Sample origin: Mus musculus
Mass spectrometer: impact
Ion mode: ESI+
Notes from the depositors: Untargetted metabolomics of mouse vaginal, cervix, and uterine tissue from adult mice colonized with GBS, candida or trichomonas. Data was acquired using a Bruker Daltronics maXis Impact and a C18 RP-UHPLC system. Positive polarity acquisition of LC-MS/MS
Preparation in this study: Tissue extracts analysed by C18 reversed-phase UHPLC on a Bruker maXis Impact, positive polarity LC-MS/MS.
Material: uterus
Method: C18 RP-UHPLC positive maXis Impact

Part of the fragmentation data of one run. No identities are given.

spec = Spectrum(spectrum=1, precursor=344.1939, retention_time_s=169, Mz=[124.077,129.099,145.047,150.093,152.108,176.109,202.107,344.194], intensity=[30,25,52,28,35,55,133,999])

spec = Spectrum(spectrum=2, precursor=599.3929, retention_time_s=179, Mz=[84.082,102.091,123.115,128.107,202.104,216.123,217.128,298.204,299.204,302.194,324.217,385.269,386.271,416.231,599.391], intensity=[68,480,133,60,96,300,50,110,66,54,55,331,113,94,999])

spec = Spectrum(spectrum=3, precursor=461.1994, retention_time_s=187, Mz=[123.112,202.108,459.182,461.199], intensity=[12,14,154,999])

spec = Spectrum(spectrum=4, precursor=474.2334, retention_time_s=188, Mz=[81.069,102.093,123.117,124.120,159.067,203.051,216.122,260.112,261.112,474.233], intensity=[51,92,190,59,90,104,514,999,136,185])

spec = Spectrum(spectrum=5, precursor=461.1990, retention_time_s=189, Mz=[120.081,459.183,461.198], intensity=[30,485,999])

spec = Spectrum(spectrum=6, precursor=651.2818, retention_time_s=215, Mz=[129.100,521.778,649.266,651.284], intensity=[27,23,170,999])

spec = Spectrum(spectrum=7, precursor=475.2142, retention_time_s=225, Mz=[81.071,102.092,123.116,128.104,202.107,243.089,302.194,403.196,426.289,473.212,473.285,475.216], intensity=[49,297,147,48,47,40,38,144,39,47,264,999])

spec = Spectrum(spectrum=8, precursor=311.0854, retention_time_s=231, Mz=[92.051,108.046,127.052,141.055,154.063,155.071,156.013,156.079,157.081,173.061,218.026,230.083,245.107,311.086], intensity=[215,354,36,37,99,77,393,999,65,74,80,42,112,184])

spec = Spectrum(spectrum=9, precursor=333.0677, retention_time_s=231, Mz=[93.056,108.046,140.019,156.014,156.080,177.055,202.108,234.049,333.070], intensity=[45,92,35,72,102,51,60,35,999])

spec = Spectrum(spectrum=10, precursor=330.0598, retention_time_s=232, Mz=[92.050,108.046,127.053,140.018,145.051,154.062,156.013,156.079,170.054,173.062,202.115,212.036,214.089,218.044,230.048,230.078,231.996,245.109,248.062,250.007,306.067,311.084,312.087,324.084], intensity=[328,449,135,61,76,103,464,999,147,85,62,59,120,74,266,85,61,117,171,135,59,527,80,81])

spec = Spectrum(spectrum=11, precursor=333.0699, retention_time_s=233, Mz=[108.046,145.053,149.063,156.014,156.078,177.056,202.113,333.070], intensity=[65,43,36,95,136,66,60,999])

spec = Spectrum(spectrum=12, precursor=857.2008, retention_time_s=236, Mz=[70.069,84.083,86.099,102.057,104.056,120.083,129.105,136.079,149.077,186.128,187.149,201.127,215.144,243.143,244.098,260.112,300.127,373.200,401.181,661.427,661.932,725.948,726.452,790.000,790.498,791.000,854.031,854.528], intensity=[223,220,434,245,308,179,844,180,311,167,500,211,302,175,163,999,208,414,235,229,161,334,297,337,227,155,223,217])

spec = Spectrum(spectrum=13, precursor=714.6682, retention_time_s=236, Mz=[70.068,84.047,84.083,86.100,101.073,102.058,104.056,110.073,120.083,129.105,136.079,149.078,186.126,187.149,197.134,201.129,203.070,209.096,214.160,215.144,244.099,260.113,300.128,373.200,401.176,510.847,661.430,661.926], intensity=[152,211,306,329,123,252,211,135,234,999,348,187,165,356,111,120,116,127,138,172,136,546,109,242,126,114,179,139])

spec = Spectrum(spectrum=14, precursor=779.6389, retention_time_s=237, Mz=[70.068,84.047,84.083,86.099,102.058,104.056,110.074,120.083,129.105,136.080,149.079,186.128,187.149,201.128,214.158,215.145,243.086,243.140,244.098,260.113,300.126,373.201,401.179,661.428,661.928,725.950,726.458,726.961], intensity=[202,189,258,458,231,296,172,164,999,313,396,205,500,190,156,285,163,154,201,827,261,335,195,347,156,286,274,174])

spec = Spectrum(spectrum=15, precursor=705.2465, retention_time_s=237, Mz=[84.047,84.083,86.099,102.058,104.056,110.073,120.083,129.105,136.078,149.078,175.123,186.128,187.150,197.133,200.146,201.127,203.070,215.144,233.170,251.155,260.114,300.127,304.120,373.198,453.817,604.400,668.925,669.429], intensity=[245,402,485,218,246,153,191,999,403,193,119,160,356,162,106,133,124,140,111,110,463,134,105,159,138,151,190,151])

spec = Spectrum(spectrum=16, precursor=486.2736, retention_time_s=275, Mz=[121.048,134.061,135.065,368.884,428.854,446.867,484.257,486.273], intensity=[47,45,105,57,115,37,61,999])

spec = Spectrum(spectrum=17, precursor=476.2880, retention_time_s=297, Mz=[202.105,250.177,251.182,476.287], intensity=[52,395,116,999])

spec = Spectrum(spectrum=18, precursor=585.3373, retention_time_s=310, Mz=[123.116,124.120,155.071,156.063,159.065,202.105,216.122,217.124,324.215,325.218,371.218,372.226,585.337], intensity=[137,49,54,51,144,138,999,144,124,51,355,60,406])

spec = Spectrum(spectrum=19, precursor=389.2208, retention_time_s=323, Mz=[387.206,389.220], intensity=[21,999])

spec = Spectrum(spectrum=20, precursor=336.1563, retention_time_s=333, Mz=[81.071,107.085,123.116,124.111,136.052,137.058,138.049,336.160], intensity=[47,40,208,574,999,65,279,73])

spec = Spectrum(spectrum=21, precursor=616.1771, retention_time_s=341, Mz=[184.072,393.972,498.153,540.002,555.167,557.164,558.168,559.161,614.180,616.179], intensity=[10,10,24,14,26,290,112,13,65,999])

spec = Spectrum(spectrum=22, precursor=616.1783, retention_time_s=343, Mz=[498.150,543.145,555.170,557.164,558.167,559.170,614.182,616.179], intensity=[10,8,16,265,104,17,80,999])

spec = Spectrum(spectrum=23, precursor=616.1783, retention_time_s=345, Mz=[498.149,555.168,557.164,558.166,559.172,614.183,616.178], intensity=[9,19,279,101,20,71,999])

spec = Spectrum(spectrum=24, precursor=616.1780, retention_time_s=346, Mz=[498.151,555.170,557.165,558.168,559.171,614.183,616.178], intensity=[11,25,334,135,22,68,999])

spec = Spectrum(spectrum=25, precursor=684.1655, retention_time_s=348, Mz=[184.068,498.150,499.153,521.076,521.139,522.146,539.151,579.146,592.179,593.160,594.097,594.169,595.122,595.171,596.179,612.183,613.183,627.150,638.159,639.166,654.179,656.069,656.103,656.172,657.117,657.172,658.177], intensity=[37,56,42,42,458,132,102,102,46,51,36,455,35,292,34,109,82,34,99,36,105,37,45,999,33,471,100])

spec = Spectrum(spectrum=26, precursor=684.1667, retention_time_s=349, Mz=[498.145,519.146,521.139,522.143,523.154,539.160,540.161,579.141,592.172,594.101,594.172,595.168,596.178,610.176,612.182,613.183,638.157,654.174,655.181,656.174,657.177,658.174], intensity=[70,53,539,202,35,70,43,55,64,35,496,246,60,33,144,84,104,50,45,999,415,83])

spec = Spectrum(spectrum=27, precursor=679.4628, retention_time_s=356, Mz=[184.071,521.141,594.169,616.177,617.185,656.173,679.464], intensity=[44,87,75,176,48,147,999])

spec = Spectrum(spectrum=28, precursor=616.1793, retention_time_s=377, Mz=[184.074,437.202,555.165,556.165,557.166,558.169,559.186,560.176,614.160,614.192,616.178], intensity=[22,22,23,16,211,144,17,18,54,60,999])

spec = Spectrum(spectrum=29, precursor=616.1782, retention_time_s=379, Mz=[104.107,184.074,240.103,498.146,557.163,558.168,614.183,616.178], intensity=[28,34,22,24,245,143,94,999])

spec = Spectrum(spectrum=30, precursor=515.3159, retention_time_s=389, Mz=[86.096,104.107,146.981,313.241,313.274,415.223,459.248,460.247], intensity=[37,375,139,30,214,39,999,151])

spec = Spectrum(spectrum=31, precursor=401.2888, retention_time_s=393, Mz=[104.109,184.072,331.221,337.206,341.178,343.196,359.191,360.188,377.195,401.288], intensity=[36,53,38,43,114,43,208,32,49,999])

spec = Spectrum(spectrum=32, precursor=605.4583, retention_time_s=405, Mz=[81.071,91.053,93.070,95.085,105.071,107.086,119.085,121.099,131.086,133.101,143.083,145.101,157.102,163.147,169.102,171.118,184.074,201.162,219.136,253.195,303.232,327.232,341.245,353.248,355.261,367.267,493.334,605.459], intensity=[142,121,138,163,145,152,112,147,216,180,110,139,132,118,118,109,189,138,111,119,246,147,134,120,141,145,117,999])

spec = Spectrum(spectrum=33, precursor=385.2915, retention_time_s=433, Mz=[324.329,326.336,331.217,369.208,385.294], intensity=[118,23,21,23,999])

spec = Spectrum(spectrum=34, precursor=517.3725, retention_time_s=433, Mz=[184.072,362.257,371.281,371.768,517.373], intensity=[50,46,49,63,999])

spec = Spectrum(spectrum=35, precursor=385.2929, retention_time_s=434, Mz=[324.328,325.329,385.293], intensity=[209,39,999])

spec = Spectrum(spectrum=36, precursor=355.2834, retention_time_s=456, Mz=[82.066,86.098,124.999,184.073,185.078,256.273,264.269,265.271,355.283], intensity=[27,44,72,258,82,27,149,125,999])

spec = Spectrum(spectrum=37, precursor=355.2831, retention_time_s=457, Mz=[125.000,184.074,185.078,264.269,265.269,303.187,335.188,355.283], intensity=[115,222,34,168,59,44,35,999])

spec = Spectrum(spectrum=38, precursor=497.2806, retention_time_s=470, Mz=[184.074,198.967,216.977,258.041,264.267,322.351,362.262,362.767,371.265,371.769,372.274,380.279,381.268,441.215,442.226,494.572,495.569,497.282], intensity=[112,75,50,74,131,113,260,176,523,146,67,102,65,375,59,185,54,999])

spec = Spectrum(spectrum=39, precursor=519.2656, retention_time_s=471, Mz=[184.072,251.045,307.113,363.177,364.173,371.261,380.271,420.242,519.263], intensity=[176,45,113,157,47,45,57,49,999])

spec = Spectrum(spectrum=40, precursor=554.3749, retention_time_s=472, Mz=[184.069,343.197,361.202,478.334,479.335,506.369,554.374], intensity=[75,94,39,34,34,65,999])

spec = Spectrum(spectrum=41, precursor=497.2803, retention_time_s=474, Mz=[89.062,90.978,184.072,371.262,441.221,494.570,495.568,497.281], intensity=[94,77,209,154,175,357,131,999])

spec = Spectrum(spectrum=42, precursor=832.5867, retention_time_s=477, Mz=[86.097,146.982,184.074,185.077,341.305,627.539,628.542,649.519,650.523,651.529,773.513,774.518,775.524,832.587], intensity=[76,380,999,47,42,113,51,518,242,82,449,223,71,709])

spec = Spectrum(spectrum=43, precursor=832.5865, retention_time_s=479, Mz=[86.097,146.982,164.992,184.073,185.077,341.305,627.537,628.541,649.521,650.523,651.530,773.514,774.517,775.524,832.587], intensity=[80,438,39,999,50,56,134,48,604,237,87,509,258,83,831])

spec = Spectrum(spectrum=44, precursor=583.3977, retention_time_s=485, Mz=[184.073,447.292,519.265,580.856,583.399], intensity=[30,13,21,13,999])

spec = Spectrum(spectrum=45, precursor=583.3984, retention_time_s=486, Mz=[184.074,580.365,583.396], intensity=[28,23,999])

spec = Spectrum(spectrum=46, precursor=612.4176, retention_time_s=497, Mz=[184.074,255.239,283.266,612.419], intensity=[23,17,34,999])

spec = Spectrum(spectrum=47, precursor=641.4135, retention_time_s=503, Mz=[184.075,638.389,639.334,639.395,641.412], intensity=[25,13,26,188,999])

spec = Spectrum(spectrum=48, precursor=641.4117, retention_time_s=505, Mz=[184.071,638.384,639.396,641.412], intensity=[16,15,173,999])

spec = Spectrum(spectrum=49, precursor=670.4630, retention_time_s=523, Mz=[184.072,331.207,389.248,670.462], intensity=[22,13,13,999])

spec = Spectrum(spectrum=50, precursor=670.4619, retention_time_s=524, Mz=[117.091,175.134,184.074,389.251,447.294,621.428,667.424,668.428,670.461], intensity=[12,13,17,15,14,13,14,12,999])

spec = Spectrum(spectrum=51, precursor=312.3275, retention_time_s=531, Mz=[88.077,312.326], intensity=[144,999])
